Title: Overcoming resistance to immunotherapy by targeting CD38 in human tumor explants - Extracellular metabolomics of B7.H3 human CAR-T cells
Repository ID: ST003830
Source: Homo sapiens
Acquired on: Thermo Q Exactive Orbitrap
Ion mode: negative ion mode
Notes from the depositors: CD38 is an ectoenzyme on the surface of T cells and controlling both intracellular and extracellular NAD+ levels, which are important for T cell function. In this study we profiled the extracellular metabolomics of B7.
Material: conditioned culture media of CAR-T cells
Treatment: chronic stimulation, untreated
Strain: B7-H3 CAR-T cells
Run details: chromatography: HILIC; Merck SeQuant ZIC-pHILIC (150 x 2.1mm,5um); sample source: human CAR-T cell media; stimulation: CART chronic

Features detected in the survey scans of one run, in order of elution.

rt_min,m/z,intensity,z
8.03,397.079,1.4e6,-
8.03,269.087,1.1e6,-
8.03,547.168,1.1e6,1
8.03,153.017,1.0e6,-
8.03,162.041,1.0e6,-
8.03,83.014,8.8e5,-
8.03,463.092,7.7e5,-
8.03,218.030,7.5e5,-
8.03,308.098,6.3e5,-
8.03,73.029,6.0e5,-
8.03,278.981,5.8e5,-
8.03,115.040,5.5e5,-
8.03,580.130,5.1e5,-
8.03,148.991,5.0e5,-
8.03,99.045,4.5e5,-
8.03,387.056,4.5e5,-
8.03,242.051,4.4e5,-
8.03,171.041,4.1e5,-
8.03,284.039,3.8e5,-
8.03,305.000,3.4e5,-
8.03,190.087,3.3e5,-
8.03,715.810,3.3e5,-
8.03,421.114,3.2e5,-
8.03,435.095,3.1e5,-
8.03,444.085,3.1e5,-
8.03,392.080,2.8e5,-
8.03,405.066,2.8e5,-
8.05,131.035,2.6e6,-
8.05,348.074,2.4e6,1
8.05,85.029,1.7e6,-
8.05,76.970,1.5e6,-
8.05,470.083,1.0e6,-
8.05,511.110,9.6e5,-
8.05,351.057,6.9e5,-
8.05,200.104,6.0e5,-
8.05,206.030,5.4e5,-
8.05,396.095,5.3e5,-
8.05,164.056,5.1e5,-
8.05,393.102,4.1e5,-
8.05,283.264,3.7e5,-
8.05,404.137,3.7e5,-
8.05,204.056,3.5e5,-
8.07,272.088,2.3e6,1
8.07,471.078,2.3e6,-
8.07,359.042,2.2e6,1
8.07,125.024,1.8e6,-
8.07,262.056,1.1e6,-
8.07,141.019,8.8e5,-
8.07,358.046,6.0e5,-
8.07,277.085,5.9e5,-
8.07,406.079,5.3e5,-
8.07,510.130,4.2e5,-
8.07,349.094,3.6e5,-
8.07,659.130,3.1e5,-
8.09,352.105,2.9e6,1
8.09,129.019,2.4e6,-
8.09,366.073,4.3e5,-
8.09,377.072,3.2e5,-
8.11,494.103,1.3e6,1
8.11,511.128,8.0e5,-
8.11,351.109,6.9e5,-
8.11,411.094,5.7e5,-
8.11,91.022,4.0e5,-
8.13,327.047,2.9e6,1
8.13,102.056,2.1e6,-
8.13,153.067,1.2e6,-
8.13,450.105,9.8e5,-
8.13,127.000,5.0e5,-
8.13,146.082,4.3e5,-
8.13,324.065,3.9e5,-
8.15,213.051,1.5e6,1
8.15,151.996,1.3e6,-
8.15,255.062,9.2e5,-
8.15,123.056,7.6e5,-
8.15,97.029,6.5e5,-
8.15,347.078,5.8e5,-
8.15,127.009,4.7e5,-
8.15,295.079,4.6e5,-
8.15,165.019,4.6e5,-
8.15,580.258,3.8e5,-
8.15,321.063,3.2e5,-
8.15,308.079,3.0e5,-
8.17,100.985,9.0e5,-
8.17,349.058,8.9e5,-
8.17,360.062,8.4e5,-
8.17,304.042,6.8e5,-
8.17,383.114,3.3e5,-
8.19,539.122,4.0e5,-
8.20,129.019,1.9e6,-
8.20,190.072,1.3e6,-
8.20,96.977,8.3e5,-
8.20,417.011,4.8e5,-
8.20,172.001,4.7e5,-
8.20,336.074,4.0e5,-
8.20,204.999,3.2e5,-
8.20,447.061,3.1e5,-
8.22,331.047,3.0e6,1
8.22,478.137,8.0e5,-
8.22,313.020,7.1e5,-
8.22,343.088,4.2e5,-
